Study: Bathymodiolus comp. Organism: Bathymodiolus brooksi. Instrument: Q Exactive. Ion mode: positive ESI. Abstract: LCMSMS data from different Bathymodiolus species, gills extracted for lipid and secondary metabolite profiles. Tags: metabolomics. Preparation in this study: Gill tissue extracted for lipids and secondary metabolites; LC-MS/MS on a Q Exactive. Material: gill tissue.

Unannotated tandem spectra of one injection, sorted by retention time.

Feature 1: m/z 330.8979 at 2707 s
[98.985,15], [240.866,3], [258.877,17], [268.263,15], [269.267,100], [270.270,10], [284.856,6], [301.870,2], [302.867,22]

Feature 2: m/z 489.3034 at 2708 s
[90.977,1], [270.877,1], [272.873,2], [334.805,2], [336.804,5], [337.804,1], [338.802,1], [340.798,2], [360.782,1], [362.780,2], [364.778,2], [366.777,2], [383.211,1], [409.229,4], [489.301,100]

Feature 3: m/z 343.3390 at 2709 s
[57.071,6], [73.047,8], [75.027,12], [77.042,14], [79.022,6], [81.071,4], [83.086,4], [91.058,31], [93.037,35], [95.086,4], [97.102,5], [105.074,14], [111.117,4], [119.089,6], [208.876,8], [243.085,5], [270.876,9], [274.872,8], [282.243,100], [282.278,11], [283.245,8], [333.249,7]

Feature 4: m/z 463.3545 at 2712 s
[90.977,1], [185.115,1], [463.355,100]

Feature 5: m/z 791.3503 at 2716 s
[59.050,22], [90.977,9], [93.017,4], [99.081,4], [272.984,18], [274.980,17], [348.990,33], [350.987,100], [463.356,18], [464.359,7], [536.117,5], [584.187,5]

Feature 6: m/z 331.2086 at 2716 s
[98.985,15], [240.866,3], [258.877,19], [259.877,2], [268.263,11], [269.267,78], [270.270,12], [284.856,6], [302.867,23], [303.868,2], [331.209,100]

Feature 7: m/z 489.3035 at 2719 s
[67.023,3], [90.977,1], [270.876,1], [272.873,1], [334.805,3], [336.802,5], [337.804,1], [338.799,2], [340.797,1], [352.795,1], [360.783,1], [362.781,3], [364.777,2], [366.778,2], [409.228,4], [489.300,100]

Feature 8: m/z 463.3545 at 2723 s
[90.977,1], [185.116,1], [463.357,100]

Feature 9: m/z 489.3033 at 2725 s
[90.977,1], [133.086,1], [272.872,1], [334.804,2], [336.802,3], [337.803,1], [338.799,2], [340.797,2], [352.794,1], [360.783,1], [362.783,3], [364.779,2], [366.777,2], [377.185,1], [409.229,4], [410.233,1], [431.176,1], [489.301,100]

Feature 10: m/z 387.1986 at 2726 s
[57.071,7], [59.050,7], [59.061,6], [60.082,8], [69.071,4], [90.977,10], [149.023,23], [191.032,5], [212.952,21], [230.964,4], [247.094,17], [256.942,18], [263.089,18], [274.953,100], [275.957,5], [278.112,4], [287.146,86], [288.150,4], [292.964,5], [297.168,5], [321.142,6], [387.197,49]

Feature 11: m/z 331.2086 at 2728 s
[98.985,15], [240.866,3], [258.877,19], [259.877,2], [268.263,12], [269.267,77], [270.270,12], [284.856,6], [302.867,22], [303.868,2], [331.209,100]

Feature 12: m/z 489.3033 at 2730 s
[66.924,3], [90.977,2], [270.875,1], [272.873,2], [334.805,2], [336.802,4], [338.799,2], [340.795,2], [352.795,1], [360.784,1], [362.783,3], [364.780,3], [366.777,1], [409.229,4], [429.282,1], [431.185,1], [489.300,100]

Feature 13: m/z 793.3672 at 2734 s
[59.050,9], [66.976,39], [87.942,4], [90.977,6], [272.983,9], [274.980,20], [348.991,32], [349.995,6], [350.987,100], [465.371,23], [574.793,5]

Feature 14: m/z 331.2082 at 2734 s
[98.985,15], [240.867,4], [258.877,20], [268.263,12], [269.267,78], [270.270,11], [284.856,6], [302.867,26], [303.870,2], [331.209,100]

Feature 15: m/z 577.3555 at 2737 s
[81.070,1], [90.977,7], [152.914,2], [272.872,3], [281.988,2], [302.866,2], [382.472,1], [465.365,3], [487.323,2], [497.284,4], [505.328,3], [533.048,2], [577.353,100]

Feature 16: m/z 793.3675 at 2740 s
[59.050,4], [68.034,3], [80.031,2], [90.977,4], [180.799,3], [272.983,14], [274.979,20], [286.965,3], [346.694,2], [348.991,20], [349.993,4], [350.987,100], [351.993,4], [378.814,3], [380.972,3], [465.367,19], [526.434,4], [643.865,3]

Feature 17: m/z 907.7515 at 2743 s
[90.977,7], [262.253,3], [304.874,2], [465.370,100], [466.374,11], [547.267,3], [548.764,2], [648.729,4], [649.223,8], [649.730,14], [650.222,7], [650.726,6], [702.549,2], [779.596,2]

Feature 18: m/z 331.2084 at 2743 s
[67.064,2], [98.985,15], [176.989,2], [178.866,2], [240.866,4], [258.877,20], [259.878,2], [268.263,13], [269.267,80], [270.270,11], [284.856,7], [302.867,23], [303.866,2], [331.209,100]

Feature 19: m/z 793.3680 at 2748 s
[90.977,6], [269.324,3], [272.982,16], [274.979,19], [348.990,13], [350.987,100], [351.991,3], [465.372,15]

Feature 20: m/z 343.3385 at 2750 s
[57.071,5], [71.086,5], [73.047,7], [75.027,11], [77.042,12], [79.021,5], [81.070,5], [91.058,29], [93.037,34], [95.086,5], [97.102,4], [105.074,11], [119.089,5], [133.104,4], [208.876,7], [243.084,6], [270.876,8], [274.872,7], [282.243,100], [282.278,10], [283.246,8], [333.248,6]

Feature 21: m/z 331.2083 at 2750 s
[98.985,16], [178.865,2], [240.866,3], [258.877,19], [259.876,2], [268.263,13], [269.267,83], [270.270,13], [284.856,7], [302.867,23], [303.867,2], [331.209,100]

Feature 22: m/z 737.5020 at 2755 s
[59.050,3], [80.110,2], [90.977,7], [121.892,2], [184.073,2], [356.829,2], [532.961,2], [737.501,100]

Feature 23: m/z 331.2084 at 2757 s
[98.985,15], [240.866,4], [258.877,21], [268.263,13], [269.267,83], [270.270,11], [284.856,6], [302.867,23], [303.869,2], [331.209,100]

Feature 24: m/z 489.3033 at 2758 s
[59.050,1], [90.977,2], [270.875,1], [272.872,1], [334.803,2], [336.802,4], [338.799,2], [340.797,2], [352.794,1], [362.781,3], [363.783,1], [364.779,1], [366.777,1], [409.228,4], [489.300,100]

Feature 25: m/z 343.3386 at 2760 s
[57.071,6], [73.047,6], [75.027,12], [77.042,14], [79.022,4], [81.070,4], [83.086,5], [91.058,26], [93.037,35], [97.102,6], [105.073,14], [111.117,4], [119.089,5], [208.876,7], [243.084,6], [270.876,7], [274.872,8], [282.243,100], [282.278,10], [283.247,8], [329.323,4], [333.249,4]

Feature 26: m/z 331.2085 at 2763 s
[98.985,15], [240.866,4], [258.877,19], [268.263,12], [269.267,80], [270.270,11], [284.856,6], [302.867,21], [303.867,2], [331.209,100]

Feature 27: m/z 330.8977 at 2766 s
[98.985,15], [240.866,3], [258.877,18], [268.263,14], [269.267,100], [270.270,10], [284.856,5], [302.867,21]

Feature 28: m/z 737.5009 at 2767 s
[66.043,1], [66.951,14], [80.948,2], [90.977,4], [184.073,3], [273.951,2], [274.956,2], [737.501,100]

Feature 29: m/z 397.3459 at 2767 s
[69.070,55], [81.070,40], [95.086,57], [109.101,100], [111.117,29], [121.101,26], [123.117,28], [147.117,25], [159.117,24], [161.132,28], [173.132,33], [201.164,44], [215.179,56], [227.179,84], [229.195,28], [241.194,22], [245.190,49], [271.242,25], [311.236,48], [379.336,79], [381.314,36], [397.345,76]

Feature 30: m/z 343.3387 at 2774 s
[57.071,7], [71.086,4], [73.047,8], [75.027,12], [77.042,17], [79.022,6], [81.071,4], [91.058,34], [93.037,40], [97.102,5], [105.073,13], [111.117,4], [119.089,7], [133.104,5], [208.877,8], [243.085,7], [270.876,7], [274.872,8], [282.243,100], [282.279,10], [283.246,9], [333.249,5]
